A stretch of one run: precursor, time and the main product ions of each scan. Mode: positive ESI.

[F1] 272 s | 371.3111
[111.0937,3] / [128.9969,22] / [146.9854,22] / [241.1277,29] / [257.7882,1] / [259.1425,100] / [268.3177,2] / [326.3070,1] / [327.2183,1] / [353.2527,7] / [354.8828,24] / [356.1917,2]

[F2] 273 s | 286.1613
[97.0036,6] / [98.0944,4] / [98.9822,4] / [105.0141,2] / [113.0698,5] / [119.9362,2] / [124.9983,5] / [126.0896,41] / [154.0839,62] / [160.9744,7] / [162.9716,3] / [168.0743,9] / [174.8990,2] / [177.0648,100] / [186.0850,4] / [198.1093,67] / [200.0997,15] / [224.9617,6] / [242.1349,13] / [261.1201,2] / [270.2233,1] / [286.1589,36]

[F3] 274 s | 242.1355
[98.0952,3] / [126.0897,24] / [154.0842,14] / [198.1096,100] / [242.1354,96]

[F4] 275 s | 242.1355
[126.0767,10] / [152.1008,2] / [154.0526,43] / [155.0453,1] / [160.1477,1] / [181.1631,1] / [196.1145,2] / [197.1947,3] / [198.0630,100] / [200.1959,1] / [224.2197,11] / [225.0868,15]

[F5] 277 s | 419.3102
[127.0452,52] / [149.0607,11] / [167.0406,3] / [265.2852,4] / [275.0446,100] / [285.0905,5] / [289.1891,2] / [293.1069,53] / [297.1281,2] / [314.0271,3] / [321.3103,2] / [329.3108,4] / [335.2701,3] / [361.1795,4] / [375.2193,2] / [376.8772,2] / [377.7231,3] / [383.0469,4] / [384.1516,2] / [388.2491,4] / [401.0135,12] / [402.1731,18]

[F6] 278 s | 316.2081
[102.0900,100] / [115.0375,5] / [115.9617,1] / [117.0682,2] / [123.1152,31] / [128.1053,5] / [133.0477,1] / [144.0631,2] / [184.1667,2] / [216.1196,1] / [316.2076,46]

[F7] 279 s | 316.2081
[102.0428,100] / [117.1487,6] / [123.1634,34] / [158.0901,5] / [183.0284,4] / [184.2217,44] / [193.9811,4] / [227.1912,4] / [235.1885,10] / [242.2192,6] / [246.2572,9] / [253.1255,19] / [255.1830,18] / [256.0179,7] / [257.2010,12] / [267.3038,5] / [271.0738,4] / [272.0041,12] / [281.3319,7] / [298.2589,77] / [299.1844,64] / [300.3593,16]

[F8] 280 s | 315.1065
[117.0300,79] / [177.0832,18] / [187.0666,58] / [195.1047,17] / [203.1694,17] / [205.1521,13] / [212.2535,27] / [216.9618,36] / [227.1693,61] / [239.0122,13] / [241.1148,15] / [255.2390,17] / [256.9929,55] / [269.0222,17] / [271.6965,36] / [273.0527,18] / [273.9785,18] / [283.0932,40] / [287.2387,44] / [287.9859,26] / [297.0587,100] / [298.3084,72]

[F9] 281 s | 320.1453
[105.0685,7] / [107.0478,1] / [114.0898,10] / [121.0631,2] / [123.0425,4] / [124.0740,99] / [127.0848,2] / [133.0630,100] / [142.0844,11] / [151.0734,1] / [152.1048,4] / [170.0786,2] / [179.0676,75] / [207.0616,1] / [238.1518,1] / [250.1513,31] / [292.1502,84] / [320.1447,25]

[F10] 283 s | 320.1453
[105.0953,1] / [114.1037,12] / [124.1224,2] / [132.9582,33] / [170.0215,1] / [178.9980,100] / [206.9532,1] / [238.1635,1] / [250.1169,41] / [259.9734,1] / [292.1208,88] / [302.2807,7] / [303.2389,2]

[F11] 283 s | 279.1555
[91.0001,9] / [95.0845,17] / [109.0998,23] / [112.1451,10] / [121.0995,12] / [123.0782,12] / [123.1154,14] / [149.0212,100] / [149.0909,10] / [161.1293,12] / [165.9290,9] / [166.1200,18] / [201.0437,15] / [215.1040,10] / [228.8080,9] / [229.9215,13] / [255.9103,19] / [261.2163,28]

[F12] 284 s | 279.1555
[99.0939,2] / [119.9332,1] / [143.1210,1] / [144.9915,2] / [149.0685,19] / [166.1466,7] / [167.1121,12] / [179.2070,1] / [203.8278,4] / [205.0094,100] / [219.0811,3] / [233.1742,3] / [235.0065,2] / [237.2429,3] / [238.0139,6] / [243.2872,11] / [251.2188,6] / [251.9715,1] / [261.1729,20] / [262.2845,3] / [262.9636,2] / [269.9911,1]

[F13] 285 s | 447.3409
[85.1167,9] / [141.0984,71] / [167.0819,7] / [287.0153,6] / [288.0142,7] / [289.1422,93] / [307.2467,100] / [315.2561,8] / [342.2903,6] / [348.2766,7] / [362.0876,11] / [363.0236,9] / [384.1800,10] / [387.2054,21] / [388.9903,20] / [407.3771,6] / [415.2615,5] / [417.9499,8] / [421.1862,7] / [429.0610,53] / [430.1045,21] / [431.1587,70]

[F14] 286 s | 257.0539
[91.0532,1] / [102.0899,2] / [117.0683,4] / [119.0473,2] / [129.0681,2] / [131.0475,9] / [131.0838,26] / [141.0679,3] / [144.0551,3] / [159.0782,100] / [169.0733,2] / [175.0125,1] / [229.9221,1] / [233.8961,2] / [240.1920,1] / [257.0533,12]

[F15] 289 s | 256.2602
[130.1356,4] / [131.1343,6] / [158.1746,3] / [159.0647,100] / [170.0195,1] / [173.1899,2] / [197.1757,3] / [198.0364,2] / [200.2439,2] / [210.2331,3] / [213.9055,6] / [214.9228,5] / [215.9510,3] / [220.1204,8] / [221.2479,3] / [224.2239,3] / [225.2856,3] / [229.2102,3] / [238.2223,26] / [239.1080,26] / [240.0959,1] / [256.2596,5]

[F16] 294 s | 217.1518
[84.9542,11] / [87.1229,24] / [103.0730,8] / [115.0343,4] / [117.0931,2] / [129.0730,12] / [137.1232,6] / [142.0934,74] / [143.1893,3] / [155.1106,30] / [157.0840,26] / [158.0266,26] / [163.1490,3] / [168.2011,4] / [173.0439,51] / [175.9445,79] / [181.0393,6] / [185.1461,74] / [191.1215,1] / [199.1152,100] / [200.0322,28]

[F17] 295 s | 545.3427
[309.7227,18] / [357.0933,12] / [399.1197,23] / [425.2865,22] / [429.1273,10] / [432.4038,21] / [438.1152,17] / [459.9447,13] / [460.8141,27] / [476.1228,18] / [482.5127,36] / [485.2364,30] / [486.8967,34] / [492.1962,13] / [500.9373,21] / [501.9024,25] / [509.0989,18] / [509.8543,15] / [514.1193,33] / [527.0242,40] / [528.1664,100] / [536.4551,29]

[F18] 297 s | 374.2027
[113.9838,2] / [187.0400,1] / [195.1179,1] / [238.1119,2] / [246.0571,1] / [263.2607,2] / [264.2094,1] / [268.0310,1] / [274.1448,4] / [286.1499,24] / [288.1727,1] / [292.1391,1] / [304.1094,88] / [304.9269,3] / [315.3530,3] / [328.9553,5] / [339.1281,2] / [346.8853,1] / [356.1571,100] / [357.1818,33] / [358.0691,3] / [364.8784,2]

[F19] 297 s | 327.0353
[98.9829,60] / [117.0088,4] / [133.0030,3] / [133.0844,2] / [153.0673,2] / [164.9183,2] / [165.0285,5] / [174.9894,13] / [217.0584,1] / [229.0979,1] / [233.0317,4] / [240.1551,1] / [250.9921,2] / [251.0434,2] / [266.3292,1] / [266.9798,2] / [280.8079,4] / [290.8009,2] / [310.1967,4] / [318.8535,2] / [324.9838,1] / [327.0352,100]

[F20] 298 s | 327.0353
[121.0228,1] / [153.1460,1] / [174.9830,14] / [181.1888,1] / [185.0905,2] / [197.1432,1] / [213.0447,3] / [215.0982,6] / [216.9998,1] / [223.2216,2] / [249.2022,2] / [250.9743,100] / [263.1062,2] / [267.1171,4] / [269.2635,12] / [271.0575,1] / [281.2439,5] / [283.1675,4] / [285.1231,4] / [285.9884,2] / [300.8374,3] / [309.2352,15]

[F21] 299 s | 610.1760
[147.0631,1] / [149.0424,17] / [163.1411,1] / [167.0530,2] / [171.0699,1] / [221.0811,25] / [221.1974,1] / [239.0912,11] / [263.9695,1] / [266.9964,5] / [281.0471,15] / [285.0054,26] / [299.0571,16] / [344.9709,4] / [355.0646,100] / [373.0746,2] / [400.9780,10] / [415.0302,10] / [418.9895,5] / [470.2834,1] / [489.0482,1] / [556.9969,1]

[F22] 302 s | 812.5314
[208.0052,69] / [341.3258,2] / [365.1237,4] / [480.2413,3] / [528.1527,6] / [553.7795,5] / [570.7147,3] / [605.5162,72] / [627.6705,100] / [645.2959,6] / [645.9424,5] / [683.9857,4] / [692.8055,3] / [714.6677,24] / [725.5699,68] / [729.0149,3] / [749.7134,6] / [762.5437,5] / [766.5604,3] / [794.4235,10] / [795.4795,8] / [797.5538,9]

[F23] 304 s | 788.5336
[183.9303,4] / [287.1671,3] / [422.2263,3] / [506.3658,3] / [521.2017,1] / [538.2146,2] / [591.2735,2] / [602.7617,4] / [603.6543,100] / [616.0457,4] / [647.6827,3] / [648.4526,2] / [658.6530,3] / [659.3048,2] / [684.0892,3] / [690.7556,9] / [726.4629,3] / [732.0861,1] / [754.4962,2] / [756.4818,2] / [770.5586,13] / [771.2090,4]

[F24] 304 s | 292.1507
[91.0532,2] / [105.0681,3] / [124.0739,100] / [128.9516,2] / [133.0626,3] / [142.0844,9] / [149.9490,1] / [164.1079,2] / [211.1363,2] / [214.1059,2] / [227.9210,7] / [231.9782,2] / [251.9213,4] / [259.9824,2] / [261.0356,5] / [262.0696,11] / [274.1743,3] / [274.2149,2] / [292.1492,10]

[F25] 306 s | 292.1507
[101.0714,4] / [123.9778,100] / [129.0822,4] / [139.1612,8] / [172.0430,5] / [183.1765,12] / [189.0576,5] / [220.0408,4] / [222.1032,4] / [232.0932,7] / [234.0955,5] / [245.1703,8] / [247.1954,23] / [250.0600,4] / [251.9124,6] / [256.9431,12] / [260.1071,29] / [260.9254,13] / [262.1021,10] / [264.0688,10] / [274.1286,44] / [275.0106,43]

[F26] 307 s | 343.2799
[100.9429,6] / [119.0375,21] / [181.0120,12] / [199.0141,7] / [211.0576,7] / [229.1591,8] / [231.0632,100] / [240.1477,78] / [240.8839,8] / [243.1663,23] / [269.0930,6] / [282.1276,12] / [283.2264,9] / [285.0835,11] / [287.1227,8] / [299.1171,15] / [302.1249,7] / [307.1028,9] / [313.1843,10] / [315.1631,5] / [325.2100,34] / [326.2410,16]

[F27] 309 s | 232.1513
[98.9744,11] / [107.0689,94] / [129.0682,28] / [143.1045,80] / [145.0626,15] / [150.8379,6] / [157.0988,75] / [170.1151,100] / [173.0941,44] / [174.1257,53] / [189.8186,7] / [193.0201,9] / [194.1148,11] / [197.1752,6] / [200.2241,6] / [214.1185,19] / [214.1778,10]

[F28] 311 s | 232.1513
[89.0984,7] / [107.0272,100] / [143.1289,3] / [170.1498,30] / [174.0651,2] / [214.1345,4] / [215.1564,12]

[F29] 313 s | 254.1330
[112.0685,4] / [116.1475,3] / [121.9375,5] / [150.0693,18] / [161.1106,4] / [164.1581,5] / [172.1384,5] / [194.0666,24] / [195.0874,11] / [196.1105,14] / [198.2252,5] / [208.2081,9] / [209.2396,9] / [210.1929,15] / [211.0156,5] / [212.0058,6] / [213.0270,3] / [218.1985,9] / [224.0931,4] / [226.1105,5] / [236.1605,100] / [237.1844,43]

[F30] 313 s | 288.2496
[97.0037,2] / [98.9830,2] / [106.0848,100] / [155.1238,2] / [162.9709,2] / [177.0647,9] / [178.0682,29] / [224.9636,2] / [227.1969,36] / [229.1411,2] / [256.0567,1] / [265.9373,3] / [270.2389,4] / [288.2493,18]

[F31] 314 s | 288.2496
[88.1203,8] / [106.0923,100] / [113.0646,3] / [155.1690,4] / [160.1435,1] / [163.0517,2] / [169.0827,4] / [176.8430,9] / [177.9530,7] / [194.1003,2] / [225.0047,4] / [226.2567,4] / [227.2337,41] / [229.1259,3] / [244.1502,2] / [246.2422,2] / [247.9913,4] / [253.1289,7] / [256.0982,4] / [257.1170,2] / [270.2256,30] / [271.0918,27]

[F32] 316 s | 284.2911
[97.1076,2] / [144.1000,3] / [181.0690,3] / [182.1152,3] / [184.9147,5] / [201.9931,3] / [211.0269,6] / [214.0639,7] / [216.0723,3] / [223.0853,5] / [223.9403,4] / [229.0306,5] / [231.1660,6] / [238.2281,10] / [239.1393,9] / [240.0549,3] / [248.2112,11] / [249.2121,38] / [252.0830,7] / [266.2004,100] / [267.2212,86] / [268.3052,8]

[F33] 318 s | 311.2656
[194.1512,5] / [195.1350,1] / [211.1776,2] / [212.1613,15] / [229.1877,21] / [253.8868,1] / [294.2392,1] / [311.2650,100]

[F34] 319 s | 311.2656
[105.0924,5] / [167.1776,9] / [191.2089,8] / [194.1888,6] / [195.0562,8] / [212.1432,23] / [223.1661,9] / [229.2464,100] / [230.0098,6] / [233.2042,12] / [251.1755,20] / [252.2173,11] / [253.1327,18] / [254.1065,5] / [267.2846,6] / [269.2284,9] / [275.2098,14] / [279.3224,6] / [283.1826,12] / [283.9539,6] / [293.2608,93] / [294.2797,29]

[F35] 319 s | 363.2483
[95.9952,12] / [115.0380,9] / [142.1211,14] / [144.9265,9] / [148.9614,8] / [149.0212,100] / [149.1235,9] / [175.1911,10] / [203.9873,9] / [212.0440,9] / [253.7724,7] / [266.0971,10] / [267.9823,10] / [271.9622,16] / [307.0965,51] / [308.1024,11] / [322.8482,28] / [332.8442,14] / [337.9746,9]

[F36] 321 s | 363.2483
[99.0564,18] / [148.9850,16] / [233.1016,2] / [247.0115,100] / [249.0365,2] / [250.2106,1] / [261.1736,2] / [262.2497,1] / [263.1110,2] / [265.0982,22] / [275.3083,1] / [289.1526,1] / [303.1116,4] / [304.0226,3] / [317.2661,2] / [318.2530,1] / [319.2293,2] / [321.3232,2] / [327.3810,3] / [345.0459,11] / [346.0382,8] / [353.7632,1]

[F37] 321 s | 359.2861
[116.0688,2] / [116.1052,1] / [134.1157,1] / [208.1651,1] / [226.1763,2] / [229.9202,1] / [267.9642,3] / [269.9615,6] / [270.2024,72] / [300.8424,1] / [318.8516,23] / [319.8540,1] / [328.8464,5] / [359.2854,100]

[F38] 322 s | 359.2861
[115.0755,3] / [213.1454,2] / [227.1629,3] / [229.1378,3] / [246.1498,3] / [247.0138,50] / [257.1196,3] / [266.9864,2] / [270.1890,100] / [271.2996,13] / [274.9315,2] / [285.2133,4] / [299.0158,6] / [300.0262,4] / [301.2301,6] / [313.1210,6] / [314.0604,3] / [322.3199,3] / [323.1664,2] / [341.1798,40] / [342.1878,17] / [343.0367,3]

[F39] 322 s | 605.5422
[92.9908,7] / [93.0685,18] / [95.0842,100] / [97.0999,55] / [107.0841,14] / [109.0997,74] / [110.0862,6] / [111.1151,27] / [121.0993,54] / [123.1149,27] / [125.1306,7] / [135.1150,37] / [137.1305,10] / [149.1296,18] / [176.0764,7] / [177.0341,6] / [183.1024,6] / [265.2494,12] / [433.8690,6] / [442.0578,6] / [471.5013,7] / [605.5409,26]

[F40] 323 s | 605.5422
[265.3064,21] / [288.2701,11] / [294.2566,17] / [298.1812,10] / [379.0859,12] / [401.2482,10] / [445.2628,12] / [485.1536,14] / [507.1761,13] / [520.2725,30] / [521.2254,27] / [531.6086,15] / [542.2678,18] / [546.2004,18] / [547.3707,100] / [561.0386,14] / [570.1495,15] / [573.6414,16] / [579.0770,9] / [587.3547,77] / [588.4406,97] / [596.2951,14]

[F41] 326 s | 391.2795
[71.1044,7] / [113.0510,26] / [148.9572,82] / [166.9296,19] / [257.0802,1] / [260.9668,27] / [275.0957,1] / [279.0701,100] / [373.1601,4] / [374.1651,2]

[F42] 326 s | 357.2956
[90.0761,2] / [105.0667,3] / [106.8866,2] / [113.0219,3] / [115.0374,57] / [183.0876,2] / [227.9219,12] / [267.9639,35] / [287.0044,7] / [298.8426,5] / [305.7894,3] / [316.8535,100] / [317.8545,5] / [326.8492,22] / [332.8305,3] / [357.3001,5]

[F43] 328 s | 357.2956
[100.1319,1] / [114.9794,39] / [132.9672,26] / [187.1170,1] / [209.1329,1] / [227.0792,25] / [243.9286,2] / [245.1305,100] / [268.2618,2] / [269.1681,2] / [272.1228,1] / [281.0500,2] / [288.0173,2] / [296.9725,3] / [297.9313,2] / [299.1230,2] / [312.3593,2] / [313.3497,3] / [321.1516,1] / [329.1879,1] / [339.1410,21] / [340.2184,8]

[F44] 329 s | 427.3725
[101.0584,53] / [111.0425,100] / [128.9515,2] / [129.0528,64] / [147.0624,5] / [164.9185,3] / [269.2080,5] / [276.9814,5] / [293.0022,3] / [306.9288,3] / [379.7561,2]

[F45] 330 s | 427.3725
[110.9532,2] / [128.9577,13] / [141.1402,2] / [185.1247,1] / [251.0826,1] / [269.0988,100] / [287.1328,20] / [309.1580,1] / [315.1736,1] / [367.0221,2] / [371.0270,3] / [383.0304,1] / [409.0897,5] / [410.2298,5]

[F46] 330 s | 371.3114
[101.0584,50] / [111.0425,100] / [116.9665,18] / [120.9807,7] / [128.9511,10] / [129.0528,77] / [138.9905,14] / [147.0630,11] / [195.0332,38] / [268.2599,45] / [270.1136,4] / [285.0069,11] / [329.0778,5] / [330.9107,4] / [347.3758,4] / [353.2850,4] / [361.9561,9]

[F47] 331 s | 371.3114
[101.0642,1] / [111.0741,4] / [129.0525,18] / [146.9827,21] / [241.0365,28] / [259.1116,100] / [268.2303,10] / [286.0489,1] / [287.0215,1] / [307.9129,2] / [311.1549,3] / [313.2302,44] / [327.0681,2] / [329.1715,1] / [341.7683,1] / [353.1960,12] / [354.3364,5] / [355.0386,15]

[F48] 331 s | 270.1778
[134.0582,1] / [156.0745,7] / [168.0742,2] / [171.0739,9] / [179.0325,1] / [181.0306,1] / [188.1002,5] / [200.0999,100] / [211.9094,2] / [229.9203,22] / [238.1514,2] / [239.9155,6] / [253.0935,2] / [270.1780,15]

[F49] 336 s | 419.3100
[127.0897,54] / [148.9710,21] / [167.0439,3] / [181.0734,2] / [197.0798,3] / [231.1958,2] / [275.0947,100] / [293.1698,45] / [297.2056,4] / [334.0650,3] / [356.7521,5] / [359.0708,9] / [360.9137,3] / [373.1057,3] / [375.1565,3] / [376.9167,2] / [384.1474,4] / [386.9791,4] / [389.1032,4] / [401.2236,24] / [402.0802,17] / [411.2870,2]

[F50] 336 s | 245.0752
[111.0426,3] / [125.0938,2] / [128.9516,7] / [133.8910,1] / [156.0923,1] / [161.1304,2] / [187.1069,2] / [189.1610,2] / [201.0423,2] / [217.0382,7] / [219.0520,2] / [245.0751,100]

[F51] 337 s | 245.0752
[59.0915,9] / [123.0832,18] / [133.0119,21] / [147.1171,11] / [149.0371,8] / [155.1574,11] / [161.1080,7] / [163.2103,18] / [174.0960,20] / [182.1913,17] / [182.9929,7] / [185.0372,13] / [187.1864,30] / [192.2005,17] / [199.0959,21] / [203.2435,9] / [203.9889,14] / [212.1764,18] / [213.0091,28] / [217.1661,25] / [227.0749,100] / [228.2581,15]

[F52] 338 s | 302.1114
[149.1135,8] / [156.9753,15] / [163.1903,29] / [165.2135,11] / [174.0550,7] / [184.2086,13] / [190.0447,5] / [200.0865,6] / [208.0253,7] / [211.1806,6] / [224.1321,9] / [228.1197,24] / [242.1815,9] / [243.1101,11] / [256.2317,14] / [260.0301,5] / [267.1429,16] / [270.1198,6] / [273.1205,7] / [284.2412,53] / [285.0545,100] / [294.9703,6]

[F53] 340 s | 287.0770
[145.0882,6] / [162.9816,2] / [171.1757,9] / [177.0165,100] / [187.1130,2] / [193.0450,16] / [199.1999,3] / [211.2521,3] / [212.9526,3] / [223.0174,2] / [224.9620,7] / [228.2349,2] / [228.8396,4] / [231.0715,4] / [240.0872,2] / [241.1237,11] / [245.0354,4] / [251.1114,3] / [252.1451,3] / [255.0491,8] / [259.0673,6] / [269.1526,32]

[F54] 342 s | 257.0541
[102.0901,2] / [117.0681,3] / [119.0475,2] / [129.0679,1] / [131.0475,8] / [131.0838,24] / [141.0682,3] / [144.0550,3] / [159.0782,100] / [215.8852,1] / [233.8971,2] / [257.0533,14]

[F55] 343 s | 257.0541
[99.0626,2] / [131.0738,5] / [159.0213,100] / [179.2204,1] / [183.1275,4] / [184.9734,2] / [197.0354,2] / [199.1752,2] / [211.2559,6] / [212.9987,2] / [213.8933,2] / [216.0137,2] / [221.2283,2] / [225.1644,4] / [229.0906,3] / [239.2235,27] / [240.2106,5]

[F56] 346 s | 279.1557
[109.1416,3] / [138.9614,2] / [145.0499,3] / [147.1017,2] / [149.0675,13] / [151.0929,4] / [167.0441,7] / [193.1571,2] / [195.0912,3] / [200.9776,2] / [203.0655,9] / [204.9070,100] / [209.1240,3] / [219.2386,8] / [223.0313,7] / [233.0418,13] / [235.0126,6] / [236.9694,5] / [237.9479,5] / [243.1721,6] / [250.9584,2] / [261.1024,39]

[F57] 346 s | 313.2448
[91.0538,1] / [95.0842,1] / [109.0999,1] / [111.0425,4] / [129.0527,4] / [179.1153,10] / [183.0989,4] / [202.9182,1] / [208.1663,3] / [226.1767,18] / [229.9226,1] / [255.8854,6] / [268.2220,1] / [271.1620,2] / [296.2177,100] / [313.2449,83]

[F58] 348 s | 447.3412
[141.1011,100] / [148.9995,8] / [216.1567,7] / [255.1245,9] / [273.0950,7] / [289.2361,91] / [307.1826,58] / [331.1221,8] / [361.8990,13] / [370.7570,11] / [383.9198,9] / [387.1574,12] / [389.0479,50] / [391.1442,8] / [403.0663,8] / [411.2822,8] / [412.4096,7] / [415.3749,11] / [429.1964,60] / [430.2262,38] / [431.2069,70] / [441.4847,7]

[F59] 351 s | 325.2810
[208.1667,4] / [209.1504,1] / [225.1929,1] / [226.1769,11] / [243.2034,16] / [308.2545,1] / [325.2807,100]

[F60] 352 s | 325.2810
[125.1079,1] / [179.1748,2] / [195.1633,1] / [208.1446,5] / [215.1186,1] / [226.1890,26] / [233.1760,4] / [237.0315,2] / [240.9068,2] / [243.2296,100] / [249.1216,1] / [265.0948,7] / [267.0774,3] / [269.0344,2] / [279.1963,3] / [283.2348,3] / [289.2403,5] / [293.1475,3] / [297.1039,1] / [298.7812,1] / [307.2412,30] / [308.1462,9]

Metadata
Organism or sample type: Homo sapiens
Acquired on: LTQ Orbitrap Velos
Preparation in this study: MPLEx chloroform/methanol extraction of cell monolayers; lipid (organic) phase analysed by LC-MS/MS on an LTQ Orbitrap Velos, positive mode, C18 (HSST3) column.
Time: 48 h
Material: cultured lung cells, lipid extract
Extract: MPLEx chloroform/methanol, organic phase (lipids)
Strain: Calu-3
Treatment: pandemic H1N1 influenza virus (Cal04)
Method: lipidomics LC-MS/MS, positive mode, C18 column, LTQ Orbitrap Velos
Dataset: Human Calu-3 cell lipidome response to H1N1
